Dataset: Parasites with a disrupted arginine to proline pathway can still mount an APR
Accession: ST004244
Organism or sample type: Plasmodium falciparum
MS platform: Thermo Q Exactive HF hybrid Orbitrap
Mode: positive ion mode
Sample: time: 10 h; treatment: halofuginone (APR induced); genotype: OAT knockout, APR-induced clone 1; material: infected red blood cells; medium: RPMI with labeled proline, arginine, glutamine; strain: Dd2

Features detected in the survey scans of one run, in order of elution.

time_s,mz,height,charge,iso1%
108,360.180,4.0e5,-,-
109,76.179,4.0e5,-,-
109,531.408,2.3e6,1,33
109,512.301,1.5e6,1,34
109,730.681,1.3e6,1,47
109,447.383,1.2e6,1,32
109,638.571,1.0e6,1,42
109,546.285,9.1e5,1,33
109,636.556,8.3e5,1,41
109,612.555,7.8e5,1,34
109,229.143,6.8e5,1,12
109,683.607,6.5e5,1,43
109,707.605,5.5e5,1,48
109,269.247,4.8e5,1,17
109,610.540,4.7e5,1,34
109,438.227,4.6e5,-,-
109,478.316,4.5e5,1,30
110,657.592,2.4e6,1,42
110,149.060,4.2e5,-,-
110,542.207,3.9e5,1,27
111,223.988,1.2e6,1,6
112,250.988,1.5e6,-,-
112,270.279,9.1e5,-,-
112,421.317,4.0e5,-,-
112,393.285,1.2e6,1,25
112,729.650,5.2e5,1,51
112,376.259,4.6e5,1,23
112,277.128,2.3e6,-,-
112,449.148,1.7e6,-,-
113,157.050,7.7e5,-,-
113,522.238,9.7e5,-,-
113,203.091,8.4e5,1,11
113,149.096,7.4e5,-,-
113,723.600,7.5e5,1,52
113,699.602,5.7e5,-,-
113,295.203,4.0e5,-,-
113,746.676,1.6e6,1,48
113,77.956,1.3e6,-,-
113,78.068,5.9e5,-,-
113,284.294,4.9e5,1,20
113,329.149,4.7e5,-,-
115,77.957,1.0e6,-,-
115,77.957,6.1e5,-,-
115,267.172,2.6e6,1,14
115,646.613,2.5e6,1,45
115,630.618,1.7e6,1,50
115,628.602,9.0e5,1,52
115,98.984,8.7e5,-,-
115,211.109,4.9e5,-,-
115,650.644,4.5e5,-,-
115,622.613,7.4e5,1,42
115,620.597,6.1e5,1,40
115,174.149,5.0e5,-,-
115,139.075,4.2e5,-,-
115,419.181,3.9e5,1,28
116,156.138,6.8e5,-,-
116,418.279,5.2e5,1,26
116,274.084,4.5e5,1,16
116,257.057,4.2e5,-,-
116,401.341,6.3e5,1,31
116,417.336,4.6e5,1,36
116,371.198,4.0e5,1,28
116,119.086,1.1e6,-,-
116,566.550,5.7e5,1,38
116,641.260,5.6e5,1,39
116,210.113,4.7e5,-,-
116,195.088,1.4e6,-,-
116,178.086,5.8e5,1,11
117,115.076,6.4e5,-,-
117,135.080,2.2e6,-,-
117,120.089,7.6e5,-,-
117,493.218,5.0e5,1,23
118,538.519,3.6e6,1,38
118,520.509,2.1e6,1,33
118,269.128,1.2e6,1,19
118,568.566,6.3e5,-,-
118,375.154,5.9e5,1,19
118,118.065,7.4e5,-,-
118,540.535,4.5e5,1,48
119,100.076,2.9e6,-,-
119,637.623,9.0e5,1,49
119,136.084,4.9e5,-,-
119,397.200,1.9e6,1,27
119,295.117,1.8e6,1,25
119,91.054,1.5e6,1,11
119,107.086,1.4e6,1,12
119,103.801,1.2e6,-,-
119,103.802,1.1e6,-,-
119,488.300,9.9e5,1,29
119,133.065,8.9e5,-,-
119,108.058,6.7e5,-,-
119,108.059,5.7e5,-,-
119,105.070,4.4e5,-,-
119,115.066,3.9e5,-,-
119,239.128,7.5e5,1,17
119,275.258,3.8e5,-,-
120,227.183,5.9e5,-,-
120,228.196,3.5e6,1,13
120,244.191,2.2e6,-,-
121,208.170,8.6e5,-,-
121,192.138,1.5e6,-,-
121,404.219,7.1e5,-,-
121,209.154,7.1e5,-,-
121,409.175,4.8e5,-,-
121,420.347,4.8e5,1,39
121,102.128,2.2e6,-,-
121,123.081,8.1e5,-,-
121,247.227,7.6e5,1,13
121,431.384,5.2e5,1,21
122,432.249,1.2e6,-,-
122,310.310,4.4e5,-,-
122,100.076,3.0e6,-,-
122,74.096,1.5e6,-,-
122,133.065,5.2e5,-,-
122,192.138,3.4e6,1,13
123,237.992,1.5e6,-,-
123,390.313,5.3e5,1,27
123,354.336,1.4e6,1,33
123,501.989,1.2e6,-,-
123,223.976,9.8e5,-,-
123,429.190,3.7e6,1,21
123,446.217,3.5e6,1,28
123,102.128,2.2e6,1,8
123,338.092,1.3e6,1,9
123,283.050,1.2e6,-,-
123,474.248,1.1e6,1,23
123,266.000,8.2e5,-,-
123,284.294,6.6e5,-,-
123,282.030,6.2e5,-,-
124,196.170,3.4e6,1,14
124,256.118,8.9e5,1,16
124,224.092,5.9e5,-,-
124,350.326,4.8e5,1,25
124,228.232,6.8e5,1,15
124,319.284,4.8e5,-,-
124,100.076,3.5e6,1,6
124,352.320,2.5e6,1,22
124,462.212,1.7e6,-,-
124,445.185,1.6e6,-,-
124,717.613,1.3e6,1,43
124,277.201,1.2e6,1,13
124,249.206,1.1e6,1,15
124,171.138,1.1e6,-,-
124,294.227,8.6e5,1,15
124,336.310,7.6e5,-,-
124,307.247,3.9e5,-,-
125,322.295,4.9e5,-,-
125,75.737,4.6e5,-,-
125,463.215,3.8e5,-,-
125,308.279,1.4e6,1,15
125,291.253,1.3e6,1,17
125,225.148,8.1e5,1,17
125,97.065,7.8e5,-,-
125,109.101,7.5e5,-,-
125,233.175,5.5e5,-,-
125,221.138,4.9e5,-,-
125,169.086,4.8e5,-,-
125,141.091,4.8e5,-,-
125,256.263,4.8e5,-,-
125,123.081,1.6e6,-,-
125,336.326,1.2e6,1,21
125,235.190,7.2e5,-,-
125,153.077,5.6e5,-,-
125,200.201,5.1e5,-,-
125,279.180,4.8e5,-,-
125,394.352,4.3e5,1,22
126,199.181,3.8e6,1,12
126,315.133,2.6e6,1,18
126,195.088,2.0e6,1,10
126,172.170,1.9e6,1,11
126,101.060,7.6e5,-,-
126,155.107,6.5e5,-,-
126,282.279,5.9e5,-,-
126,375.154,5.7e5,1,17
126,476.264,5.5e5,1,31
126,235.154,5.5e5,-,-
126,298.274,4.8e5,-,-
126,380.336,4.4e5,-,-
126,300.289,3.6e6,1,18
126,255.113,2.7e6,-,-
126,244.191,2.4e6,1,17
126,328.321,2.3e6,1,21
126,326.305,2.2e6,1,23
126,448.233,2.2e6,1,24
126,279.093,2.1e6,1,18
126,431.206,2.0e6,1,24
126,214.180,1.8e6,1,13
126,183.078,1.7e6,-,-
126,361.139,8.6e5,-,-
126,293.195,6.3e5,1,26
126,211.169,5.6e5,-,-
126,345.144,5.4e5,-,-
126,377.170,5.4e5,1,21
126,193.159,5.4e5,-,-
126,424.363,4.6e5,-,-
126,256.227,4.4e5,-,-
126,121.101,4.2e5,-,-
126,438.378,4.0e5,1,34
126,163.133,3.3e6,1,8
126,297.133,1.5e6,1,14
